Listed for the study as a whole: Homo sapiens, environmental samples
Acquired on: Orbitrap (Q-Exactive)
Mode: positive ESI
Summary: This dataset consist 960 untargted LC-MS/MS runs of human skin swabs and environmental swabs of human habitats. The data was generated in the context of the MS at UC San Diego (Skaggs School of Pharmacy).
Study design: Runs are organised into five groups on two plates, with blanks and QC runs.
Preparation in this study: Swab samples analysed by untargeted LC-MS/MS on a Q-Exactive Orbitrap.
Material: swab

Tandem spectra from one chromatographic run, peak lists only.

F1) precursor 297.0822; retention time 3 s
m/z 283.030 100; 284.030 36; 266.999 28; 91.058 27; 281.056 25; 282.055 13; 225.047 13; 285.033 11; 265.024 4; 268.002 4.

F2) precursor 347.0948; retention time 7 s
m/z 287.058 100; 229.002 43; 271.032 33; 288.059 31; 272.031 17; 247.015 12; 230.005 9; 89.061 6; 230.205 5; 95.966 5.

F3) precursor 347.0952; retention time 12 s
m/z 287.058 100; 229.002 49; 271.027 42; 288.060 34; 227.025 15; 247.016 8; 230.006 7; 272.031 7; 89.061 5; 289.062 5.

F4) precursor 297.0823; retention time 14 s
m/z 283.030 100; 284.030 36; 266.999 31; 91.058 27; 281.050 26; 285.030 13; 225.047 11; 282.056 9; 268.003 8; 265.023 4.

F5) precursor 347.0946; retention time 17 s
m/z 287.058 100; 271.027 50; 229.001 49; 288.059 33; 227.025 9; 247.015 9; 289.060 6; 272.030 6; 89.061 5; 248.014 5.

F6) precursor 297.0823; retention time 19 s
m/z 283.030 100; 284.031 32; 281.050 26; 91.058 26; 266.999 25; 225.043 13; 285.029 13; 268.004 10; 282.056 9; 265.021 5.

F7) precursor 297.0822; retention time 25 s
m/z 283.030 100; 284.031 36; 266.999 30; 281.056 28; 91.058 24; 225.043 13; 285.028 13; 282.057 11; 268.001 5; 265.022 4.

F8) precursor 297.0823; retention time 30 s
m/z 283.030 100; 284.031 32; 281.056 30; 266.999 25; 91.058 19; 285.032 11; 225.047 9; 268.003 8; 282.056 5; 226.046 4.

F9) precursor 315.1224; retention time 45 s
m/z 149.060 100; 150.065 17; 105.035 16; 102.093 3.

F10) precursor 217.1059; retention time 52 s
m/z 194.943 100; 217.105 51; 155.071 27; 173.081 22; 195.946 13; 172.954 10; 111.046 9; 212.957 9; 193.949 5; 84.961 5.

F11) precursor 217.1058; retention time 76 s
m/z 194.944 100; 217.105 54; 173.081 21; 155.072 21; 111.044 19; 195.946 11; 193.950 10; 212.957 10; 157.027 6; 172.955 5.

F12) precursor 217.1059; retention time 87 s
m/z 194.944 100; 217.105 66; 173.081 24; 155.070 23; 111.045 19; 195.946 11; 212.956 7; 176.935 5; 157.028 5; 101.061 5.

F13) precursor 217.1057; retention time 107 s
m/z 194.943 100; 217.105 76; 155.072 38; 173.083 32; 111.046 22; 195.945 7; 87.045 7; 157.028 5; 154.944 5; 172.954 5.

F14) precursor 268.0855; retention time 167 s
m/z 245.069 100; 263.080 46; 227.059 41; 246.073 12; 209.051 8; 245.046 5; 105.034 5; 227.038 4; 95.087 4; 228.064 3.

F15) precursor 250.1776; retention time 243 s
m/z 250.177 100; 161.098 11; 133.972 7; 115.961 7; 152.048 7; 107.087 5; 102.018 5; 226.957 5; 80.949 4; 163.077 4.

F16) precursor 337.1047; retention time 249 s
m/z 337.104 100; 296.155 29; 149.072 23; 281.013 8; 133.087 7; 281.119 7; 232.931 6; 326.654 6.

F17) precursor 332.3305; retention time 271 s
m/z 149.060 100; 332.331 94; 91.055 40; 240.268 23; 105.035 12; 150.065 6; 119.087 4; 308.905 3; 131.067 3; 200.987 3.

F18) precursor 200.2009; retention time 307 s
m/z 200.204 100; 88.077 13; 102.093 8; 116.109 3; 128.953 3; 83.087 3; 128.145 2; 95.087 2; 100.077 2; 114.056 2.

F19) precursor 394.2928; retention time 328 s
m/z 337.182 100; 355.192 67; 335.173 26; 349.235 13; 353.185 10; 309.151 10; 371.187 9; 303.231 8; 333.157 7; 327.168 7.

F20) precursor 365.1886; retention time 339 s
m/z 301.146 100; 319.156 92; 299.130 27; 281.120 23; 302.148 22; 320.159 18; 321.158 14; 279.104 14; 303.146 14; 303.232 11.

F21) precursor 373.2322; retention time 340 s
m/z 327.227 100; 90.977 66; 328.230 26; 373.232 23; 329.241 3.

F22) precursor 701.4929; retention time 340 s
m/z 373.232 100; 327.227 99; 90.977 48; 374.236 25; 328.230 22; 89.060 4; 351.250 3; 375.237 2; 133.086 2.

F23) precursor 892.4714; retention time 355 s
m/z 147.047 100; 95.016 93; 89.060 88; 133.086 48; 191.076 30; 145.068 27; 87.045 24; 225.046 20; 299.067 18; 77.006 16.

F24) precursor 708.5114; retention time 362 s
m/z 495.266 100; 439.203 51; 607.391 51; 663.453 49; 551.328 48; 496.269 37; 608.393 28; 664.457 27; 383.140 26; 552.333 20.

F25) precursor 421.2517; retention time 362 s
m/z 357.208 100; 375.218 44; 358.211 30; 337.183 23; 355.192 22; 339.204 18; 335.168 18; 359.209 15; 149.025 15; 376.221 14.

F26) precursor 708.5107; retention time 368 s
m/z 495.266 100; 439.203 57; 551.328 56; 607.391 52; 663.453 47; 496.269 40; 383.140 30; 608.395 28; 664.457 28; 552.331 21.

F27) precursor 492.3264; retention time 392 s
m/z 363.171 100; 307.109 60; 251.047 47; 419.234 44; 364.175 26; 420.241 19; 475.295 18; 308.118 12; 476.309 10; 252.052 5.

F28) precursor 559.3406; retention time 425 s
m/z 279.027 100; 222.965 75; 335.089 16; 280.029 15; 204.954 10; 128.923 7; 281.029 7; 127.021 6; 95.050 6; 223.968 6.

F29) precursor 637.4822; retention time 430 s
m/z 619.472 100; 620.475 59; 233.190 57; 563.411 30; 295.170 29; 433.275 23; 177.130 19; 191.107 18; 349.215 18; 564.422 16.

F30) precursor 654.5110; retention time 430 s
m/z 619.471 100; 620.475 65; 233.190 37; 563.415 20; 295.173 17; 349.222 17; 637.494 16; 219.104 8; 191.108 8; 621.488 8.
